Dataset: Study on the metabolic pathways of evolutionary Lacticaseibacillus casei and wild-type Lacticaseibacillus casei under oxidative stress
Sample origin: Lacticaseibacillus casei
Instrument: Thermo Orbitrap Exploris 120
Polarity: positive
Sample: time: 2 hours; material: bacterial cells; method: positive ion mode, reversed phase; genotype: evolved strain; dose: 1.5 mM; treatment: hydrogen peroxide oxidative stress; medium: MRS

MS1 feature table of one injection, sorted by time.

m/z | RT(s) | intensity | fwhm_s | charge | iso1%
740.3953 | 198 | 4.0e6 | 2 | 1 | 36
450.2449 | 198 | 3.2e6 | 3 | 1 | 22
440.2508 | 198 | 2.7e6 | 3 | - | -
653.8618 | 198 | 2.2e6 | 2 | 2 | 57
938.4519 | 198 | 1.7e6 | 3 | - | -
553.8031 | 198 | 9.2e6 | 2 | 2 | 62
669.3576 | 198 | 7.7e6 | 2 | 1 | 38
630.3273 | 198 | 5.3e6 | 3 | 1 | 31
685.3859 | 198 | 3.4e6 | 3 | 1 | 39
453.1619 | 198 | 3.3e6 | 4 | - | -
549.7991 | 198 | 2.9e6 | 2 | 2 | 92
352.1867 | 198 | 2.9e6 | 2 | - | -
669.3215 | 198 | 2.4e6 | 2 | 2 | 98
624.3365 | 198 | 2.2e6 | 2 | 1 | 48
743.3562 | 198 | 2.1e6 | 2 | 1 | 47
325.7155 | 198 | 1.9e6 | 2 | - | -
475.2394 | 198 | 1.8e6 | 2 | - | -
442.2664 | 198 | 1.3e7 | 3 | 1 | 21
496.2650 | 198 | 7.3e6 | 3 | 2 | 48
306.6714 | 198 | 5.9e6 | 2 | 2 | 26
803.9088 | 198 | 5.5e6 | 2 | 2 | 76
367.1968 | 198 | 5.4e6 | 2 | 1 | 17
384.2226 | 198 | 4.6e6 | 2 | 1 | 18
412.2531 | 198 | 4.1e6 | 2 | - | -
724.3152 | 198 | 2.9e6 | 2 | 1 | 41
383.1924 | 198 | 2.7e6 | 2 | - | -
452.2132 | 198 | 2.5e6 | 2 | - | -
499.2587 | 198 | 2.3e6 | 3 | 2 | 70
292.6921 | 198 | 2.2e6 | 2 | - | -
773.3878 | 198 | 2.1e6 | 2 | 1 | 38
415.2556 | 198 | 2.0e6 | 2 | - | -
389.1787 | 198 | 2.0e6 | 2 | - | -
594.3261 | 198 | 1.8e6 | 2 | - | -
295.1290 | 199 | 1.1e7 | 2 | 1 | 15
864.4589 | 199 | 5.2e6 | 2 | 1 | 45
292.1294 | 199 | 2.5e6 | 2 | - | -
610.3251 | 199 | 2.2e6 | 3 | 2 | 75
401.2398 | 199 | 2.0e6 | 4 | - | -
432.7325 | 199 | 1.1e7 | 2 | 2 | 46
838.8832 | 199 | 7.8e6 | 2 | 2 | 91
553.2849 | 199 | 7.3e6 | 2 | - | -
588.8045 | 199 | 4.6e6 | 2 | 2 | 67
719.8506 | 199 | 3.8e6 | 2 | 2 | 83
144.0809 | 199 | 3.6e6 | 2 | - | -
652.8342 | 199 | 2.9e6 | 2 | 2 | 68
161.1074 | 199 | 2.6e6 | 2 | - | -
454.2662 | 199 | 2.4e6 | 2 | 1 | 31
564.2978 | 199 | 2.4e6 | 3 | 3 | 87
300.1556 | 199 | 1.8e6 | 2 | - | -
427.2216 | 199 | 1.7e6 | 2 | - | -
449.2396 | 199 | 4.3e6 | 2 | - | -
383.2290 | 199 | 2.4e6 | 2 | - | -
391.1976 | 199 | 2.0e6 | 4 | - | -
585.2884 | 199 | 1.3e7 | 2 | 1 | 30
626.3515 | 199 | 6.2e6 | 2 | 1 | 30
293.1478 | 199 | 4.7e6 | 2 | 2 | 28
253.1647 | 199 | 2.4e6 | 2 | - | -
326.1712 | 200 | 3.4e6 | 2 | - | -
235.1078 | 200 | 3.1e6 | 2 | - | -
584.2844 | 200 | 2.7e6 | 3 | 2 | 58
812.4163 | 200 | 2.1e6 | 2 | - | -
366.2012 | 200 | 1.9e6 | 2 | - | -
451.2190 | 200 | 1.9e6 | 6 | - | -
342.1899 | 200 | 1.1e7 | 2 | 2 | 32
394.7111 | 200 | 8.1e6 | 2 | 2 | 43
682.3712 | 200 | 7.7e6 | 3 | 2 | 92
548.7489 | 200 | 6.1e6 | 3 | 2 | 61
326.2075 | 200 | 4.8e6 | 3 | - | -
404.2489 | 200 | 4.3e6 | 3 | 1 | 19
237.1233 | 200 | 3.4e6 | 2 | - | -
614.3150 | 200 | 1.9e6 | 3 | 1 | 39
785.8791 | 200 | 5.5e6 | 2 | 2 | 84
580.2725 | 200 | 4.2e6 | 3 | - | -
201.1472 | 200 | 3.9e6 | 5 | - | -
293.1656 | 200 | 3.2e6 | 2 | - | -
287.1611 | 200 | 2.0e6 | 3 | - | -
650.2836 | 200 | 2.0e6 | 2 | 2 | 55
863.0516 | 200 | 2.0e6 | 3 | 3 | 156
529.2985 | 201 | 1.2e7 | 2 | 1 | 26
262.1187 | 201 | 1.1e7 | 2 | 1 | 14
857.0903 | 201 | 9.5e6 | 2 | 3 | 140
425.7749 | 201 | 2.2e6 | 2 | 2 | 50
292.4431 | 201 | 2.0e6 | 3 | - | -
388.2541 | 201 | 1.8e6 | 2 | - | -
300.1995 | 201 | 1.2e7 | 2 | 2 | 34
349.1835 | 201 | 7.1e6 | 2 | 1 | 15
284.1858 | 201 | 5.1e6 | 2 | 3 | 53
292.1922 | 201 | 3.5e6 | 3 | - | -
823.7394 | 201 | 3.0e6 | 3 | 3 | 116
295.1656 | 201 | 3.0e6 | 2 | - | -
436.2297 | 201 | 3.0e6 | 3 | - | -
672.8257 | 201 | 2.9e6 | 2 | 2 | 60
478.9285 | 201 | 2.2e6 | 2 | 3 | 70
541.2984 | 201 | 2.2e6 | 2 | - | -
389.2544 | 201 | 2.1e6 | 4 | 3 | 71
302.6525 | 201 | 1.8e6 | 2 | - | -
736.8550 | 201 | 1.8e6 | 3 | - | -
335.6978 | 201 | 1.7e6 | 2 | - | -
511.2882 | 201 | 6.5e6 | 2 | 1 | 30
277.1709 | 201 | 5.9e6 | 2 | 2 | 26
373.6809 | 201 | 4.5e6 | 2 | 2 | 46
608.3412 | 201 | 3.0e6 | 2 | 1 | 28
728.8581 | 201 | 2.2e6 | 2 | 2 | 70
597.8103 | 201 | 2.1e6 | 2 | 2 | 67
739.8500 | 201 | 1.2e7 | 3 | 2 | 82
525.3036 | 201 | 6.7e6 | 2 | 1 | 31
634.2836 | 201 | 6.3e6 | 2 | 1 | 37
553.3348 | 201 | 6.1e6 | 2 | 1 | 30
276.1344 | 201 | 3.1e6 | 2 | - | -
753.4051 | 201 | 2.7e6 | 3 | 2 | 88
306.1450 | 201 | 2.2e6 | 2 | - | -
577.3005 | 201 | 2.0e6 | 4 | 3 | 99
899.7756 | 201 | 1.9e6 | 2 | 3 | 125
352.1865 | 201 | 1.7e6 | 3 | - | -
435.2252 | 202 | 3.5e6 | 3 | - | -
204.1363 | 202 | 3.3e6 | 3 | - | -
490.7568 | 202 | 2.2e6 | 2 | 2 | 61
445.1932 | 202 | 1.8e6 | 4 | - | -
525.2679 | 202 | 1.1e7 | 2 | 1 | 29
640.8108 | 202 | 7.8e6 | 2 | 2 | 67
557.3303 | 202 | 7.5e6 | 2 | 1 | 35
278.1605 | 202 | 4.2e6 | 2 | 2 | 25
836.9382 | 202 | 4.1e6 | 3 | 2 | 91
441.7882 | 202 | 4.0e6 | 2 | 2 | 49
771.8636 | 202 | 2.8e6 | 3 | 2 | 93
407.2395 | 202 | 2.3e6 | 3 | - | -
559.3096 | 202 | 2.0e6 | 2 | - | -
318.2026 | 202 | 9.3e6 | 6 | 1 | 18
346.1974 | 202 | 7.2e6 | 6 | 1 | 15
474.2274 | 202 | 6.3e6 | 2 | 2 | 56
403.2553 | 202 | 4.6e6 | 2 | - | -
493.2325 | 202 | 3.3e6 | 2 | 1 | 20
488.2709 | 202 | 3.2e6 | 4 | 1 | 26
752.8933 | 202 | 2.8e6 | 3 | - | -
500.3085 | 202 | 2.5e6 | 2 | - | -
723.4046 | 202 | 2.4e6 | 2 | - | -
392.2183 | 202 | 1.9e6 | 2 | - | -
580.7649 | 203 | 6.8e6 | 3 | 2 | 57
947.4479 | 203 | 5.2e6 | 2 | 1 | 54
600.3361 | 203 | 5.1e6 | 2 | 1 | 26
524.7753 | 203 | 4.2e6 | 2 | - | -
417.2346 | 203 | 2.4e6 | 6 | - | -
454.2665 | 203 | 2.1e6 | 2 | - | -
551.7621 | 203 | 2.1e6 | 3 | - | -
320.1895 | 203 | 1.8e6 | 2 | - | -
202.1802 | 203 | 1.8e6 | 2 | - | -
875.4353 | 203 | 1.8e6 | 2 | - | -
555.2455 | 203 | 8.0e6 | 4 | 1 | 38
404.2221 | 203 | 5.0e6 | 2 | 2 | 37
560.2929 | 203 | 2.8e6 | 2 | 2 | 48
456.2808 | 203 | 1.2e7 | 2 | 1 | 26
780.4262 | 203 | 4.4e6 | 2 | 1 | 38
807.4372 | 203 | 3.5e6 | 2 | 1 | 41
541.2620 | 203 | 3.5e6 | 2 | 2 | 63
680.3121 | 203 | 2.5e6 | 3 | 2 | 81
639.3730 | 203 | 2.3e6 | 2 | 1 | 36
372.1768 | 203 | 1.9e6 | 2 | - | -
411.2227 | 203 | 1.2e7 | 2 | 1 | 20
229.1547 | 203 | 9.2e6 | 2 | 1 | 13
265.1546 | 203 | 7.0e6 | 2 | 1 | 15
433.2048 | 203 | 5.6e6 | 2 | 1 | 22
280.1857 | 203 | 3.8e6 | 2 | 3 | 56
728.3952 | 203 | 3.0e6 | 2 | 1 | 32
879.9382 | 203 | 2.4e6 | 2 | 2 | 115
386.6956 | 203 | 2.2e6 | 2 | 2 | 33
547.2524 | 203 | 2.1e6 | 2 | - | -
357.1772 | 203 | 2.1e6 | 2 | - | -
874.9332 | 203 | 1.9e6 | 3 | - | -
775.3684 | 204 | 9.5e6 | 3 | 2 | 89
217.0972 | 204 | 7.3e6 | 2 | 1 | 11
684.3560 | 204 | 5.8e6 | 2 | 1 | 38
547.2980 | 204 | 5.3e6 | 2 | 1 | 32
501.2193 | 204 | 5.2e6 | 2 | 1 | 26
445.2246 | 204 | 3.4e6 | 3 | 2 | 55
735.3313 | 204 | 3.2e6 | 3 | 1 | 41
539.3192 | 204 | 2.9e6 | 2 | - | -
477.2712 | 204 | 2.9e6 | 3 | 1 | 31
638.3154 | 204 | 2.5e6 | 2 | 1 | 38
380.2182 | 204 | 2.5e6 | 2 | - | -
537.3037 | 204 | 2.4e6 | 2 | - | -
334.1759 | 204 | 2.3e6 | 8 | - | -
394.2338 | 204 | 1.7e6 | 2 | - | -
407.7319 | 204 | 3.4e6 | 3 | 2 | 44
599.3906 | 204 | 3.3e6 | 2 | 1 | 31
374.2388 | 204 | 2.3e6 | 2 | - | -
403.2190 | 204 | 2.3e6 | 3 | - | -
309.5366 | 204 | 2.2e6 | 3 | 3 | 62
383.2291 | 204 | 1.7e6 | 4 | - | -
628.3308 | 204 | 8.9e6 | 3 | 1 | 30
722.3184 | 204 | 7.2e6 | 2 | 1 | 36
757.3688 | 204 | 7.2e6 | 2 | 2 | 83
360.2129 | 204 | 7.1e6 | 5 | 1 | 18
448.2754 | 204 | 4.7e6 | 3 | 1 | 18
671.3458 | 204 | 2.3e6 | 2 | 2 | 79
479.2979 | 204 | 1.7e6 | 2 | - | -
642.3465 | 205 | 8.1e6 | 2 | 1 | 29
771.3902 | 205 | 2.9e6 | 3 | 1 | 69
569.2937 | 205 | 1.9e6 | 2 | - | -
633.3258 | 205 | 1.8e6 | 2 | 1 | 40
731.8890 | 205 | 1.8e6 | 3 | 2 | 80
243.1340 | 205 | 7.2e6 | 2 | 1 | 13
552.2535 | 205 | 5.1e6 | 3 | 2 | 56
610.3564 | 205 | 1.0e7 | 2 | 1 | 35
667.3781 | 205 | 6.8e6 | 2 | 1 | 35
729.3438 | 205 | 5.5e6 | 2 | 2 | 70
320.1606 | 205 | 5.4e6 | 3 | 1 | 17
263.1028 | 205 | 4.6e6 | 2 | 1 | 20
692.3256 | 205 | 3.7e6 | 2 | 1 | 40
597.2891 | 205 | 3.2e6 | 2 | 1 | 31
856.4428 | 205 | 3.0e6 | 3 | 1 | 49
336.1918 | 205 | 2.8e6 | 2 | - | -
964.4694 | 205 | 2.8e6 | 2 | 2 | 121
428.7243 | 205 | 1.9e6 | 2 | 2 | 42
813.4379 | 205 | 1.7e6 | 2 | - | -
455.2141 | 205 | 1.2e7 | 2 | 1 | 27
393.2097 | 205 | 1.1e7 | 2 | 1 | 14
529.2985 | 205 | 7.6e6 | 2 | 1 | 22
594.2848 | 205 | 5.2e6 | 4 | 2 | 63
496.7747 | 205 | 4.6e6 | 2 | 2 | 48
314.2175 | 205 | 4.2e6 | 2 | - | -
657.3574 | 205 | 3.8e6 | 2 | 1 | 62
244.6575 | 205 | 3.5e6 | 2 | 2 | 30
487.2403 | 205 | 3.5e6 | 2 | 1 | 35
432.2804 | 205 | 3.5e6 | 2 | 1 | 23
297.1907 | 205 | 3.3e6 | 2 | - | -
342.2494 | 205 | 2.8e6 | 2 | - | -
546.2943 | 205 | 2.3e6 | 2 | - | -
817.8944 | 205 | 2.0e6 | 2 | 2 | 95
448.2312 | 205 | 1.9e6 | 2 | 2 | 71
716.8811 | 205 | 1.9e6 | 2 | 2 | 103
810.4075 | 205 | 1.8e6 | 3 | 2 | 92
853.4133 | 206 | 1.0e7 | 2 | 2 | 95
330.2389 | 206 | 9.4e6 | 3 | 1 | 18
278.1857 | 206 | 6.2e6 | 2 | 2 | 29
302.1501 | 206 | 3.8e6 | 2 | 1 | 20
427.2191 | 206 | 2.5e6 | 2 | - | -
492.2088 | 206 | 7.7e6 | 2 | 1 | 25
358.1611 | 206 | 5.8e6 | 2 | 1 | 14
307.6791 | 206 | 5.3e6 | 2 | 2 | 31
564.6167 | 206 | 3.3e6 | 2 | 3 | 85
277.1184 | 206 | 2.8e6 | 2 | - | -
674.3506 | 206 | 2.1e6 | 3 | 2 | 57
425.1918 | 206 | 1.8e6 | 2 | - | -
762.3493 | 206 | 3.3e6 | 2 | 1 | 42
635.2851 | 206 | 2.9e6 | 2 | 1 | 30
403.2551 | 206 | 2.8e6 | 3 | - | -
318.1466 | 206 | 2.1e6 | 2 | 2 | 32
185.1285 | 206 | 2.0e6 | 2 | - | -
532.2974 | 206 | 2.0e6 | 4 | 1 | 31
802.9062 | 206 | 1.9e6 | 3 | 1 | 47
700.3532 | 206 | 1.9e6 | 2 | - | -
897.4455 | 206 | 1.8e6 | 2 | 2 | 61
314.1712 | 206 | 1.7e6 | 2 | - | -
229.0971 | 206 | 3.0e6 | 2 | - | -
272.1856 | 207 | 2.9e6 | 2 | 1 | 25
478.2492 | 207 | 2.5e6 | 2 | 2 | 70
723.4055 | 207 | 2.2e6 | 2 | - | -
113.0961 | 207 | 6.4e6 | 2 | - | -
731.8524 | 207 | 4.0e6 | 3 | 2 | 91
431.2501 | 207 | 2.6e6 | 3 | - | -
72.4892 | 207 | 2.4e6 | 1 | - | -
653.0228 | 207 | 2.2e6 | 3 | 3 | 82
723.8897 | 207 | 2.1e6 | 3 | - | -
391.1976 | 207 | 2.0e6 | 2 | - | -
606.3175 | 207 | 1.9e6 | 2 | 2 | 76
803.4070 | 207 | 1.8e6 | 3 | - | -
402.2335 | 207 | 1.7e6 | 2 | - | -
477.2308 | 207 | 1.3e7 | 2 | 1 | 17
180.1019 | 207 | 4.7e6 | 2 | - | -
821.4524 | 207 | 4.4e6 | 2 | 1 | 46
344.1341 | 207 | 3.9e6 | 3 | 1 | 22
352.1869 | 207 | 2.7e6 | 2 | - | -
322.2118 | 207 | 2.4e6 | 2 | 2 | 41
411.2299 | 207 | 2.2e6 | 2 | 2 | 53
956.4712 | 207 | 2.2e6 | 2 | 2 | 101
211.1441 | 207 | 2.1e6 | 2 | - | -
213.1596 | 207 | 2.0e6 | 2 | - | -
231.1128 | 207 | 1.9e6 | 2 | - | -
651.8022 | 208 | 8.3e6 | 2 | 2 | 52
456.2817 | 208 | 5.8e6 | 3 | 1 | 21
649.8045 | 208 | 5.2e6 | 3 | 2 | 75
482.2973 | 208 | 4.9e6 | 2 | 1 | 25
326.1236 | 208 | 4.0e6 | 3 | - | -
72.4895 | 208 | 3.8e6 | 1 | - | -
492.3020 | 208 | 3.6e6 | 3 | 1 | 31
440.2504 | 208 | 3.2e6 | 2 | 1 | 24
413.7267 | 208 | 3.1e6 | 3 | 2 | 47
418.2642 | 208 | 2.7e6 | 2 | - | -
767.3702 | 208 | 4.7e6 | 2 | 2 | 75
543.3140 | 208 | 4.6e6 | 4 | 1 | 24
772.4212 | 208 | 3.3e6 | 2 | 1 | 35
520.2772 | 208 | 2.7e6 | 2 | 1 | 36
378.7162 | 208 | 2.1e6 | 2 | 2 | 61
392.2180 | 208 | 2.0e6 | 3 | - | -
386.7135 | 208 | 1.9e6 | 2 | - | -
304.1656 | 208 | 3.2e6 | 2 | 1 | 15
300.1554 | 208 | 2.8e6 | 3 | - | -
252.1523 | 208 | 2.7e6 | 2 | 2 | 29
320.1241 | 208 | 2.5e6 | 2 | - | -
429.2705 | 208 | 2.0e6 | 3 | - | -
556.7726 | 208 | 1.8e6 | 3 | 2 | 57
571.3089 | 208 | 9.7e6 | 2 | 1 | 30
513.3032 | 208 | 8.0e6 | 2 | 1 | 25
824.9022 | 208 | 6.7e6 | 2 | 2 | 87
527.3186 | 208 | 3.5e6 | 3 | 1 | 26
749.3705 | 208 | 3.2e6 | 2 | 2 | 74
553.7956 | 208 | 2.5e6 | 3 | 2 | 65
380.1815 | 208 | 1.7e6 | 3 | - | -
245.1859 | 209 | 1.1e7 | 2 | 1 | 16
476.3066 | 209 | 6.5e6 | 2 | - | -
748.3624 | 209 | 2.3e6 | 2 | 2 | 65
408.2495 | 209 | 2.7e6 | 2 | - | -
525.2851 | 209 | 9.0e6 | 2 | 2 | 61
332.1948 | 209 | 2.9e6 | 3 | 2 | 35
535.7952 | 209 | 2.5e6 | 3 | 2 | 50
360.1917 | 209 | 2.5e6 | 3 | - | -
358.2435 | 210 | 1.1e7 | 2 | 1 | 17
774.3943 | 210 | 9.9e6 | 2 | 2 | 76
461.2867 | 210 | 7.0e6 | 4 | - | -
341.2170 | 210 | 5.6e6 | 2 | 1 | 11
116.0706 | 210 | 5.0e6 | 3 | - | -
386.2747 | 210 | 3.5e6 | 2 | 1 | 20
468.2453 | 210 | 3.1e6 | 2 | 1 | 26
350.2069 | 210 | 2.9e6 | 2 | 2 | 27
423.7261 | 210 | 2.6e6 | 2 | 2 | 47
284.1857 | 210 | 2.4e6 | 2 | 2 | 32
636.2703 | 210 | 5.3e6 | 3 | 1 | 34
369.7052 | 210 | 3.4e6 | 3 | 2 | 43
723.3308 | 210 | 3.3e6 | 3 | 1 | 42
537.8126 | 210 | 2.4e6 | 2 | 2 | 49
100.0757 | 211 | 1.3e7 | 3 | - | -
397.2081 | 211 | 1.1e7 | 2 | 1 | 18
372.1765 | 211 | 6.1e6 | 2 | 1 | 15
536.3277 | 211 | 3.3e6 | 3 | 1 | 23
446.2594 | 211 | 1.9e6 | 2 | 1 | 31
330.2386 | 211 | 9.0e6 | 2 | 1 | 17
322.1761 | 211 | 7.3e6 | 2 | 1 | 20
442.2648 | 211 | 5.1e6 | 3 | 1 | 21
302.1499 | 211 | 5.0e6 | 4 | 1 | 25
860.4152 | 211 | 3.8e6 | 3 | 1 | 46
462.2908 | 211 | 3.7e6 | 3 | 1 | 22
430.7109 | 211 | 3.2e6 | 2 | 2 | 44
336.1916 | 211 | 2.6e6 | 2 | - | -
484.3130 | 211 | 2.5e6 | 2 | 1 | 24
328.1866 | 211 | 2.4e6 | 2 | - | -
425.2389 | 211 | 2.2e6 | 2 | - | -
470.2967 | 211 | 2.2e6 | 3 | 1 | 31
568.8371 | 211 | 2.1e6 | 2 | 2 | 84
324.1973 | 211 | 2.0e6 | 3 | 2 | 53
632.3138 | 211 | 1.1e7 | 2 | 1 | 34
894.4681 | 211 | 1.1e7 | 2 | 2 | 98
339.2025 | 211 | 3.5e6 | 3 | 2 | 37
582.8221 | 211 | 3.4e6 | 4 | 2 | 64
489.2717 | 211 | 3.3e6 | 2 | 1 | 27
676.3301 | 211 | 2.9e6 | 3 | 1 | 42
553.3342 | 211 | 2.3e6 | 2 | 1 | 42
387.2606 | 211 | 1.8e6 | 2 | - | -
620.3487 | 211 | 1.8e6 | 4 | 1 | 38
764.4303 | 212 | 1.2e7 | 2 | 1 | 45
635.3403 | 212 | 9.2e6 | 4 | 1 | 40
359.2289 | 212 | 5.9e6 | 6 | - | -
417.2131 | 212 | 4.3e6 | 3 | 1 | 26
382.7188 | 212 | 3.3e6 | 2 | 2 | 38
497.2360 | 212 | 2.7e6 | 2 | 1 | 17
373.2445 | 212 | 3.2e6 | 6 | 1 | 21
550.2511 | 212 | 2.2e6 | 2 | - | -
596.6478 | 212 | 1.9e6 | 2 | 3 | 72
443.2497 | 212 | 1.8e6 | 4 | 2 | 31
332.2179 | 212 | 1.3e7 | 4 | 1 | 18
342.2386 | 212 | 1.1e7 | 2 | 1 | 21
360.2128 | 212 | 9.0e6 | 4 | 1 | 17
553.2989 | 212 | 3.4e6 | 2 | - | -
332.8716 | 212 | 2.7e6 | 2 | 3 | 56
638.8305 | 212 | 9.4e6 | 2 | 2 | 66
628.3662 | 212 | 4.7e6 | 2 | 1 | 38
633.8202 | 212 | 3.7e6 | 2 | 2 | 72
261.6572 | 212 | 3.2e6 | 2 | 2 | 33
330.1735 | 213 | 8.5e6 | 2 | 2 | 33
659.3402 | 213 | 7.1e6 | 3 | 1 | 42
698.3596 | 213 | 4.5e6 | 2 | 2 | 74
591.3151 | 213 | 2.6e6 | 3 | 3 | 70
377.2287 | 213 | 2.3e6 | 2 | 2 | 29
886.4704 | 213 | 1.1e7 | 3 | 2 | 97
279.1702 | 213 | 7.1e6 | 2 | 1 | 16
430.3008 | 213 | 5.2e6 | 2 | 1 | 25
346.2335 | 213 | 5.0e6 | 5 | 1 | 18
580.3533 | 213 | 2.8e6 | 3 | 1 | 27
209.1283 | 213 | 2.7e6 | 3 | - | -
581.2568 | 213 | 1.7e6 | 2 | - | -
491.2498 | 213 | 1.3e7 | 2 | 1 | 27
219.1127 | 213 | 7.0e6 | 2 | 1 | 13
485.2602 | 213 | 3.9e6 | 1 | - | -
344.2544 | 213 | 3.5e6 | 2 | 1 | 20
545.7983 | 213 | 2.8e6 | 2 | - | -
411.1970 | 213 | 2.3e6 | 4 | 2 | 46
407.2256 | 213 | 2.2e6 | 3 | - | -
294.6788 | 213 | 2.1e6 | 2 | 2 | 37
821.3862 | 214 | 2.7e6 | 2 | 1 | 42
416.2278 | 214 | 1.9e6 | 3 | - | -
768.3886 | 214 | 1.1e7 | 2 | 2 | 66
